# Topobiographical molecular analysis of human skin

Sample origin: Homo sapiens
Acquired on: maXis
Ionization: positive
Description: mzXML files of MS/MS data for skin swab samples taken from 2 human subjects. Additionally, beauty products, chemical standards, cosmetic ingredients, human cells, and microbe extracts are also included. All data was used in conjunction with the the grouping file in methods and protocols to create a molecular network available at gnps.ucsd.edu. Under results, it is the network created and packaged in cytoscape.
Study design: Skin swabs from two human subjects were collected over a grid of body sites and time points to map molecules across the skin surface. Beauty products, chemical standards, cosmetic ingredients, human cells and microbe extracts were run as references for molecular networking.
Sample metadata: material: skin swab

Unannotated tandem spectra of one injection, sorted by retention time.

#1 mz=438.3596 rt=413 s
# Mass  I
422.352  14
421.351  56
315.284  5
240.150  10
239.147  100
227.102  4
177.110  11
133.085  17

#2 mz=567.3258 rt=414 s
# Mass  I
553.429  100
509.383  20
506.258  17
377.198  21
372.230  17
371.224  57
315.290  17
244.165  18
243.156  42
183.205  20
178.113  21
177.106  36
177.089  33
105.034  42

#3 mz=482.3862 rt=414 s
# Mass  I
466.382  35
465.377  100
315.285  5
284.176  10
283.174  68
221.139  5
195.119  5
183.209  6
177.111  14
133.085  23

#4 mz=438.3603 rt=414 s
# Mass  I
422.355  15
421.351  90
271.260  5
240.152  11
239.148  100
221.135  6
195.119  5
183.210  6
177.110  11
133.085  31

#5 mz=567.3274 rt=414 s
# Mass  I
553.430  100
377.195  49
371.224  37
365.141  27
335.146  25
177.089  35
175.138  22
168.106  23
149.035  21
141.159  37
133.086  39
131.075  23
120.090  23
101.062  22

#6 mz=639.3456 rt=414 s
# Mass  I
497.387  19
443.217  18
409.282  19
365.140  20
338.103  23
337.102  100
325.201  40
273.165  34
237.802  19
215.139  20
207.117  18
183.212  21
177.109  44
133.083  19

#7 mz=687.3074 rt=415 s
# Mass  I
683.384  47
649.429  36
546.234  37
422.214  36
377.194  45
365.125  51
337.104  39
275.794  34
255.227  94
177.089  75
144.108  55
143.106  47
133.083  100
105.031  53

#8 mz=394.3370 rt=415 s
# Mass  I
378.328  18
377.324  68
196.123  13
195.121  100
177.110  6
151.094  5
133.084  14

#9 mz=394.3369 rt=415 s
# Mass  I
378.325  14
377.324  55
196.126  5
195.121  100
183.208  5
177.110  9
151.095  7
133.085  13

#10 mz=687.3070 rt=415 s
# Mass  I
684.487  45
375.207  38
365.128  70
355.277  45
337.104  82
311.193  39
297.120  35
256.231  54
255.231  100
177.088  69
168.109  36
144.110  55
143.106  46
133.084  62

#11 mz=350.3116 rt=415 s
# Mass  I
333.299  19
152.099  24
151.094  100
141.161  6
133.084  18
113.132  6

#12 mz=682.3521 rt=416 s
# Mass  I
679.442  15
529.348  12
518.429  11
461.291  11
383.187  11
378.194  11
366.138  46
365.134  100
343.208  13
338.106  28
337.103  56
177.109  14
175.133  14
143.106  46

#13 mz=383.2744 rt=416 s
# Mass  I
366.369  21
337.900  10
324.251  18
254.137  10
221.076  10
213.127  17
212.128  35
195.123  16
194.116  100
176.102  18
161.132  11
135.112  9
118.063  11
96.082  11

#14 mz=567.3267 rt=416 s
# Mass  I
554.434  51
553.429  100
372.229  34
371.227  83
330.255  17
315.113  17
311.286  19
265.163  20
221.135  27
202.112  20
183.211  17
177.108  27
133.086  20
127.147  19

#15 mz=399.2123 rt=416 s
# Mass  I
397.283  5
393.210  4
281.247  8
178.094  29
177.089  100
123.047  4
105.032  39

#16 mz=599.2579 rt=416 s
# Mass  I
597.445  35
531.248  30
377.197  35
365.130  81
320.190  28
317.999  28
309.190  34
282.129  28
255.228  54
199.104  35
177.089  100
133.084  39
123.047  28
105.031  42

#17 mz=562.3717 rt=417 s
# Mass  I
545.367  27
474.315  28
473.306  100
455.298  27
401.213  35
345.261  35
329.158  54
328.254  31
327.250  87
273.205  35
255.194  71
201.110  65
129.053  31
111.041  29

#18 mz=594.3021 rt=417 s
# Mass  I
577.300  17
455.261  17
415.252  13
383.198  15
378.195  31
377.194  61
323.100  16
255.156  48
201.110  42
178.093  15
177.089  100
123.042  15
111.041  12
105.033  27

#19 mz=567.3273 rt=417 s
# Mass  I
554.437  26
553.427  100
371.222  50
365.126  21
329.263  13
328.252  15
327.203  15
315.282  20
271.259  14
267.161  14
221.138  32
199.118  15
183.207  16
133.085  28

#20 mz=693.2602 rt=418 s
# Mass  I
422.201  28
395.266  25
377.187  29
350.167  38
337.104  28
251.047  52
215.130  26
184.070  34
177.092  42
163.071  33
149.059  78
137.112  32
123.047  24
105.032  100

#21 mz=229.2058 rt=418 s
# Mass  I
191.180  19
187.170  15
173.154  21
159.134  28
149.058  23
145.121  24
139.110  24
135.115  19
131.105  21
117.089  67
111.080  34
103.074  100
97.100  12
95.085  24

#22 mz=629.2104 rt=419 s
# Mass  I
627.297  21
610.408  19
421.210  19
385.158  37
377.197  17
369.139  21
287.083  23
262.112  23
261.110  54
229.051  17
214.119  19
164.078  53
163.073  100
105.033  41

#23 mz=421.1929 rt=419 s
# Mass  I
406.299  30
379.157  35
370.202  31
337.102  46
291.187  30
281.055  56
251.046  64
239.147  100
229.231  36
227.174  29
195.120  50
177.091  98
133.088  63
105.033  58

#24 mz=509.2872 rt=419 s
# Mass  I
358.164  47
291.150  44
283.174  71
267.159  47
256.229  60
233.149  44
218.088  53
207.137  45
177.107  49
177.087  100
143.103  76
119.085  44
112.122  44
109.106  60

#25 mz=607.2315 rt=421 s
# Mass  I
600.924  10
488.752  9
395.377  13
366.136  13
365.129  9
283.094  16
273.163  10
267.158  13
261.104  11
221.116  17
164.075  16
163.073  100
133.081  9
105.033  35

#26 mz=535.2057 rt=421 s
# Mass  I
533.345  61
532.380  53
451.302  45
338.112  42
337.098  73
323.195  42
287.248  39
270.262  42
211.021  39
192.107  73
191.104  100
141.088  42
120.053  81
105.031  61

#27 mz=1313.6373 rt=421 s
# Mass  I
1311.760  21
1311.735  24
1310.739  28
1309.719  47
1308.736  17
1041.532  18
896.468  18
895.435  17
401.215  54
273.168  33
255.160  18
202.115  29
201.110  100
111.040  16

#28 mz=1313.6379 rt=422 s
# Mass  I
1310.726  64
1309.745  66
1096.552  52
1095.576  45
841.423  50
572.215  45
567.355  76
490.921  43
402.225  53
401.219  100
395.371  64
201.113  97
156.092  45
143.086  50

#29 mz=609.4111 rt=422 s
# Mass  I
606.375  10
601.418  15
429.366  21
396.366  29
395.362  100
393.354  11
377.220  21
365.122  13
311.256  11
303.216  12
197.123  10
164.074  10
163.074  55
105.031  17

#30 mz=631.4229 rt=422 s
# Mass  I
629.234  100
507.199  13
410.130  6
409.124  16
337.100  18
287.087  4
262.110  5
261.107  30
189.016  5
177.090  7

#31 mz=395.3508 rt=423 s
# Mass  I
378.325  16
377.323  58
337.101  17
213.156  15
195.122  100
179.096  13
177.087  28
159.116  26
157.100  20
145.100  33
133.098  38
133.085  24
129.064  15
105.068  17

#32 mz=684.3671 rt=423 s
# Mass  I
681.386  22
550.273  17
549.265  47
417.208  24
377.193  87
366.135  28
365.132  63
345.225  29
178.093  18
177.090  100
146.091  19
117.087  22
111.043  18
105.032  52

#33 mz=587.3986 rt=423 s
# Mass  I
581.889  31
581.385  39
579.407  95
578.913  82
421.250  25
377.191  23
372.284  23
366.139  25
365.132  24
261.223  24
228.125  24
149.025  22
133.084  100
123.042  30

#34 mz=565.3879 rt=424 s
# Mass  I
563.401  15
557.906  29
557.397  80
556.899  100
546.369  15
545.370  19
423.452  15
328.261  19
295.690  18
261.106  16
221.136  17
177.109  22
133.086  37
102.067  22

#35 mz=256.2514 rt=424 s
# Mass  I
239.134  26
235.993  28
227.246  27
225.040  27
217.078  28
205.096  26
201.183  37
199.062  26
179.006  32
163.072  100
117.052  30
109.096  32
107.087  27
105.032  62

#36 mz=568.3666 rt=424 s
# Mass  I
566.411  71
565.913  100
565.408  96
559.874  14
559.369  15
557.399  46
556.891  63
448.325  12
441.207  23
337.096  17
307.260  12
253.164  12
243.151  11
177.109  16

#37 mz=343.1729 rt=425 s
# Mass  I
341.234  7
301.133  8
273.185  7
269.063  7
233.228  8
213.038  8
191.178  7
164.078  13
163.073  100
120.087  6
118.084  7
115.960  7
106.034  7
105.033  62

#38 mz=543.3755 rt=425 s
# Mass  I
537.861  11
537.363  9
536.396  13
535.887  21
535.382  70
534.884  100
527.363  8
525.338  14
436.795  10
337.100  19
328.256  10
327.246  13
177.110  12
133.085  27

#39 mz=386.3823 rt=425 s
# Mass  I
370.390  10
369.393  24
368.387  100
350.368  25
348.975  11
340.379  11
338.378  19
327.248  12
275.114  12
264.246  10
215.025  13
171.112  11
165.121  11
129.055  10

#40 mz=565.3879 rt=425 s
# Mass  I
557.398  54
545.361  37
520.919  33
495.307  45
365.131  38
327.256  100
325.193  38
323.150  32
311.257  44
284.153  30
224.071  36
133.086  43
117.089  44
102.064  32

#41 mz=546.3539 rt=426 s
# Mass  I
544.403  65
543.897  99
543.397  100
537.862  17
537.358  47
535.885  50
535.388  69
534.882  85
527.357  21
365.133  17
353.261  25
337.104  48
177.112  22
133.084  29

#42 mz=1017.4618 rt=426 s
# Mass  I
1015.562  89
1015.493  100
1013.488  84
833.942  70
757.600  65
745.318  97
695.363  65
641.297  78
597.271  78
265.161  76
255.157  97
251.127  68
209.133  70
141.065  65

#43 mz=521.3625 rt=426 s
# Mass  I
515.848  21
515.351  38
514.876  10
514.374  13
513.875  18
513.370  88
512.870  100
420.230  9
417.239  18
414.758  12
338.207  9
221.141  11
177.109  17
133.083  27

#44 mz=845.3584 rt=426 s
# Mass  I
827.347  54
799.372  54
753.097  60
529.147  60
505.239  56
475.876  58
469.203  67
365.130  77
337.107  69
325.108  56
221.139  54
215.180  54
177.088  100
124.077  54

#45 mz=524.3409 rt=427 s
# Mass  I
522.385  31
522.219  15
521.885  60
521.383  100
521.211  19
515.847  21
515.346  13
514.372  14
513.871  18
513.373  34
512.869  34
414.754  13
295.690  15
133.086  28

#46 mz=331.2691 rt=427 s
# Mass  I
314.292  5
313.270  18
311.088  5
255.169  5
240.233  7
239.237  8
233.158  5
221.224  5
151.972  5
150.062  8
149.058  100
134.997  5
109.096  4
105.032  21

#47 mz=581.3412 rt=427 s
# Mass  I
579.339  31
568.433  20
563.416  25
457.272  42
455.220  27
377.195  42
365.131  31
325.201  20
261.104  23
257.172  41
254.138  21
190.119  25
177.091  100
175.134  20

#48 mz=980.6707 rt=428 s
# Mass  I
963.674  79
933.575  50
923.524  50
571.677  50
499.348  48
290.062  56
253.195  50
243.154  56
227.126  54
178.078  60
177.108  58
158.073  52
142.082  48
133.085  100

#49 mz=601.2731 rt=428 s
# Mass  I
523.322  23
372.792  32
366.136  23
365.132  100
342.741  23
309.187  24
302.203  34
261.105  78
259.180  23
177.091  40
168.103  23
163.072  36
154.013  23
146.093  23

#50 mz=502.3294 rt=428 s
# Mass  I
500.375  15
499.871  55
499.369  100
494.335  17
493.831  16
493.332  47
491.858  19
491.358  56
490.856  91
395.229  16
392.746  18
333.205  16
273.167  12
177.089  54

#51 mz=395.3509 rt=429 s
# Mass  I
251.043  99
247.239  40
195.121  40
177.087  45
160.121  47
159.116  96
147.116  42
145.098  100
133.101  54
130.071  40
125.133  47
117.066  42
105.068  63
95.084  50

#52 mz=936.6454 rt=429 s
# Mass  I
920.641  42
919.660  42
757.615  42
529.318  53
395.361  65
221.134  40
192.095  44
177.089  40
176.134  53
164.114  47
157.122  42
133.085  100
131.071  81
121.096  42

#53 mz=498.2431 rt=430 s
# Mass  I
496.383  22
473.277  12
402.215  9
401.215  19
377.194  12
328.184  23
273.167  18
228.133  20
201.111  29
178.093  22
177.090  100
129.052  10
111.043  11
105.032  28

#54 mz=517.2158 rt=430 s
# Mass  I
515.365  15
515.251  11
509.249  11
457.171  15
448.731  9
448.237  17
441.204  11
400.199  9
202.115  14
201.110  24
178.096  15
177.090  100
111.041  12
105.030  15

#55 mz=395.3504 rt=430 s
# Mass  I
333.049  8
269.057  12
261.221  8
252.049  8
251.044  100
241.193  12
227.054  8
175.010  10
133.098  19
125.129  8
120.081  9
119.085  16
105.070  8
105.031  12

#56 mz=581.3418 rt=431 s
# Mass  I
433.187  51
287.176  53
281.251  51
273.185  57
269.225  62
267.149  100
250.163  51
245.179  53
201.118  51
199.123  57
179.003  55
177.109  49
129.051  55
111.044  55

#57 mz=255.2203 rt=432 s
# Mass  I
237.219  48
220.211  27
219.208  100
167.140  42
163.145  36
163.073  20
149.131  48
139.109  54
135.116  42
125.094  26
121.100  37
111.114  23
109.098  20
107.085  29

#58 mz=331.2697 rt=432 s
# Mass  I
314.276  19
313.271  78
311.192  5
257.246  12
240.237  21
239.235  52
149.058  100
137.130  7
125.128  7
123.116  8
111.117  10
110.106  6
109.097  5
105.032  12

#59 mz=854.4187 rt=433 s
# Mass  I
837.444  45
578.305  35
577.303  38
515.280  100
477.224  33
377.194  95
315.177  78
201.118  38
177.090  49
129.052  34
117.089  40
115.074  70
111.042  34
105.033  40

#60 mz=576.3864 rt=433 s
# Mass  I
559.385  45
488.328  24
487.328  65
469.312  27
415.232  52
365.134  35
359.277  27
342.268  24
341.266  100
261.105  22
215.127  43
129.052  30
111.044  35
101.057  28
